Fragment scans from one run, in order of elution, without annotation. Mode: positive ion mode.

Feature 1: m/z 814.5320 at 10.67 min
**large [over 20%]** 814.5344
**medium [5 to 20%]** 812.6147, 686.6010, 687.6356, 591.4946, 184.0741, 629.5491, 475.2883
**small [up to 5%]** 603.5331, 99.0801, 533.3325, 591.3739, 417.2381, 649.4125, 631.5669, 707.4543, 673.6079, 359.2070, 597.4807, 604.5486, 263.2344

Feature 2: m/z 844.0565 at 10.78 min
**large [over 20%]** 844.0568
**medium [5 to 20%]** 597.4878
**small [up to 5%]** 475.2872, 649.4111, 124.0853, 708.4492, 765.5035, 533.3296, 591.3743, 599.4955, 707.4625, 359.2088, 841.5803, 600.5125, 157.1207, 821.0591, 598.4838, 823.5341, 87.0457, 99.0817, 117.0900, 592.3721, 650.4213

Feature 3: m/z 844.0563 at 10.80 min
**large [over 20%]** 844.0578
**medium [5 to 20%]** 87.0443, 475.2861, 707.4525
**small [up to 5%]** 649.4208, 599.5095, 124.0879, 359.2051, 533.3245, 341.1892, 591.3706, 765.4985, 203.1287, 650.4121, 842.0783, 417.2418, 820.5456, 597.4915, 708.4586, 598.4841, 821.0401, 200.1198, 657.5839, 258.1654, 592.3781, 841.5859, 157.1232, 603.5331, 575.5079, 824.5477, 183.0414, 206.1367

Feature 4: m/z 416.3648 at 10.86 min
**large [over 20%]** 151.0752, 416.3649
**medium [5 to 20%]** 150.0677, 191.1065, 152.0808, 177.0919
**small [up to 5%]** 205.1211, 164.0842, 123.0804, 192.1107, 122.0721, 336.3273, 107.0861, 364.3568, 163.0757, 362.3792, 373.3113, 95.0861, 135.1153, 138.0677, 334.3509, 109.1003, 176.0851, 153.0822, 352.3549

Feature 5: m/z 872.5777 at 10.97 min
**large [over 20%]** 872.5751
**medium [5 to 20%]** 594.2822
**small [up to 5%]** 649.4176, 593.2728, 475.2891, 533.2529, 592.2622, 87.0460, 591.3575, 765.5006, 229.1429, 870.0930, 870.5900, 707.4617, 533.3270, 203.1245, 595.2780, 157.1250, 417.2413, 473.2812, 869.5569, 115.0758, 650.4196, 766.5071, 258.1658, 418.2520, 592.3853

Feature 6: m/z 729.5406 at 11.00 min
**large [over 20%]** 603.5334, 604.5377, 601.5184
**medium [5 to 20%]** 605.5458, 341.3056, 602.5236, 183.0446, 184.0708, 600.5095, 263.2345, 727.4897, 337.2764, 606.5549
**small [up to 5%]** 267.2663, 727.9756, 726.5211, 95.0847, 135.1154, 148.9967, 109.1014, 338.2789, 123.1171, 601.4519, 155.0108, 137.1353, 121.1000, 604.4302, 127.0160, 97.1045, 111.1182, 93.0700, 184.0437, 201.0496, 339.2935

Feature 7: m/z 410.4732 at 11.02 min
**large [over 20%]** 410.4720, 408.4191
**medium [5 to 20%]** 156.1400
**small [up to 5%]** 158.1947, 85.1009

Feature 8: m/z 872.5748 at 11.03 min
**large [over 20%]** 872.5796, 593.2754
**medium [5 to 20%]** 533.2590, 592.2708, 594.2806, 591.3724, 597.4904, 869.5759, 766.5035, 707.4604
**small [up to 5%]** 534.2650, 87.0454, 99.0787

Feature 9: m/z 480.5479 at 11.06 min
**large [over 20%]** 480.5500
**small [up to 5%]** 254.2834

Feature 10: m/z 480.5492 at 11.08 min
**large [over 20%]** 480.5508
**medium [5 to 20%]** 254.2896

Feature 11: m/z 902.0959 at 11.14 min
**large [over 20%]** 902.0972
**medium [5 to 20%]** 649.4141, 475.2925
**small [up to 5%]** 417.2450, 899.6324, 533.3354, 707.4514, 900.1241, 591.3729, 823.5464, 157.1241, 765.4890, 597.4890, 203.1278, 625.2789, 881.5854, 879.1149, 87.0454, 200.1202

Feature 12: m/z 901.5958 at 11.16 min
**large [over 20%]** 901.5981
**medium [5 to 20%]** 591.3729, 899.1148
**small [up to 5%]** 707.4545, 475.2856, 899.6324, 765.4952, 417.2430, 533.3199, 649.4191, 881.5876, 229.1456, 823.5298

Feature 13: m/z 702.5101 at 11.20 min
**large [over 20%]** 575.5026, 577.5200, 576.5085, 573.4846, 148.9967
**medium [5 to 20%]** 578.5220, 313.2772, 183.0396, 574.4871, 239.2389, 123.1171, 699.4708, 700.4905, 698.9567
**small [up to 5%]** 384.3247, 337.2678, 579.5312, 137.1335, 576.4312, 121.1003, 265.2503, 443.2515, 155.0076, 135.1174, 365.1277, 699.9612

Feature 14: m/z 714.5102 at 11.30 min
**large [over 20%]** 573.4886, 711.4317, 574.4888, 575.4999, 571.4692
**medium [5 to 20%]** 593.4526, 148.9966, 712.4293, 589.5014, 572.4704, 121.0999
**small [up to 5%]** 587.4904, 335.2542, 183.0374, 261.2260, 159.1164, 262.2186, 167.0069

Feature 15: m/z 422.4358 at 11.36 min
**large [over 20%]** 422.4358, 170.1529
**small [up to 5%]** 142.1586, 171.1586, 324.3290, 180.9877

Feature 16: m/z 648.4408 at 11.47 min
**large [over 20%]** 648.4360, 337.1047
**small [up to 5%]** 505.3376, 621.4174, 389.2469, 409.2779, 313.1957, 632.0847, 338.1097, 447.2908

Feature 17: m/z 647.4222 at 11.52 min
**large [over 20%]** 647.4216, 337.1052
**medium [5 to 20%]** 438.2847
**small [up to 5%]** 644.5664, 632.0836

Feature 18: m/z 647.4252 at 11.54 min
**large [over 20%]** 647.4218, 337.1035
**medium [5 to 20%]** 447.2947
**small [up to 5%]** 438.2820, 645.4578

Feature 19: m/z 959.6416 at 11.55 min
**large [over 20%]** 959.6381
**small [up to 5%]** 649.4034, 707.4567, 957.6642, 957.1591, 591.3771, 766.4815, 475.2816

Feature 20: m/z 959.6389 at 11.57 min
**large [over 20%]** 959.6372
**medium [5 to 20%]** 957.1698, 707.4493
**small [up to 5%]** 765.5156, 200.1243, 417.2513, 823.5478

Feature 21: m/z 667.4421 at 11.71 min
**large [over 20%]** 667.4468
**medium [5 to 20%]** 665.5330
**small [up to 5%]** 651.4338, 651.7748, 652.1069, 288.7733, 409.7711

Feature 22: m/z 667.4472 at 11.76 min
**large [over 20%]** 667.4492
**small [up to 5%]** 651.4420, 467.3078, 447.2944, 651.7703, 117.0914

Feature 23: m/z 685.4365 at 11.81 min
**large [over 20%]** 685.4359
**small [up to 5%]** 685.2701

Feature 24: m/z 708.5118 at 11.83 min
**large [over 20%]** 551.3284, 607.3913, 663.4553, 495.2659, 608.3967, 664.4576, 552.3319, 496.2708
**medium [5 to 20%]** 439.2018, 665.4644, 609.4000, 553.3350, 440.2072, 687.4698
**small [up to 5%]** 708.5015, 705.7983, 363.1780, 497.2734, 705.4658, 688.4749, 495.1840

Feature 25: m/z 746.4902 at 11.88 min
**large [over 20%]** 148.9955, 623.4993, 607.3933, 663.4526, 601.5195, 551.3324, 467.2541, 603.5300, 625.5236, 619.4725, 195.0045, 621.4841, 495.2707, 664.4514
**medium [5 to 20%]** 743.4542, 608.3873, 624.5084, 599.5065, 301.2099, 489.2332, 325.2122, 641.5115, 604.5438, 602.5237, 469.2663, 575.4982, 607.3513, 87.0587, 167.0103, 263.2346

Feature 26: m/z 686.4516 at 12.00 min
**large [over 20%]** 686.4495
**medium [5 to 20%]** 670.7736, 533.3359
**small [up to 5%]** 671.1230, 615.5062

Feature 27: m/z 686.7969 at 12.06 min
**large [over 20%]** 687.1342, 686.8005, 686.4510, 686.1101, 685.4273

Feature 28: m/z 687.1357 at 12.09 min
**large [over 20%]** 687.1329, 685.4366
**small [up to 5%]** 409.2729, 612.4130

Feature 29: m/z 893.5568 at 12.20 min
**large [over 20%]** 539.2432, 893.5564, 540.2451, 615.2571
**medium [5 to 20%]** 616.2642, 541.2460
**small [up to 5%]** 614.2518, 583.2351, 617.2612, 570.2665, 538.2325, 542.2454, 584.2295, 555.2429

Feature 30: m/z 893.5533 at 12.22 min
**large [over 20%]** 539.2424, 893.5562, 540.2463, 615.2590
**medium [5 to 20%]** 616.2610, 541.2475
**small [up to 5%]** 614.2503, 583.2298, 538.2302, 617.2631, 584.2339, 542.2279, 615.1628

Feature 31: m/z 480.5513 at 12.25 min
**large [over 20%]** 480.5508

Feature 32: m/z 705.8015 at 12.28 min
**large [over 20%]** 705.8019
**medium [5 to 20%]** 577.5182, 576.5080, 690.1299, 690.4554

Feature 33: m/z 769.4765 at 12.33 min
**large [over 20%]** 769.4769
**medium [5 to 20%]** 325.2125, 489.2363, 467.2531, 195.0032, 170.9806
**small [up to 5%]** 468.2581, 767.4724, 326.2124, 491.2452, 329.2413, 490.2378, 148.9958

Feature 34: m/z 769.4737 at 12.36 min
**large [over 20%]** 769.4752
**medium [5 to 20%]** 489.2386, 325.2101, 195.0011, 467.2591
**small [up to 5%]** 468.2533, 767.4761, 490.2357, 326.2118, 573.4869, 170.9801, 188.9910, 577.5096, 469.2700, 433.2200

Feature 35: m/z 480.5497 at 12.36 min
**large [over 20%]** 480.5504

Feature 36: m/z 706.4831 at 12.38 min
**large [over 20%]** 706.4836
**medium [5 to 20%]** 577.5172
**small [up to 5%]** 578.5280

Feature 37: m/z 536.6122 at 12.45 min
**large [over 20%]** 536.6144
**medium [5 to 20%]** 282.2796, 534.5649

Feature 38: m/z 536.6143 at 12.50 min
**large [over 20%]** 536.6122
**medium [5 to 20%]** 282.2795, 534.5851
**small [up to 5%]** 299.2993, 283.2780

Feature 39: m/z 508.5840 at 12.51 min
**large [over 20%]** 508.5841
**medium [5 to 20%]** 506.5378

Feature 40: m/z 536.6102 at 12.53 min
**large [over 20%]** 536.6131
**medium [5 to 20%]** 282.2798, 534.5580
**small [up to 5%]** 534.5982

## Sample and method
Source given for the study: food metagenome
MS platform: maXis
Sample: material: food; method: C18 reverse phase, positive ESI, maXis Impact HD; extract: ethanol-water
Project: GFOP - Food - Plate1-26;28
Keywords: Food, Global FoodOmics, GFOP, Beverage
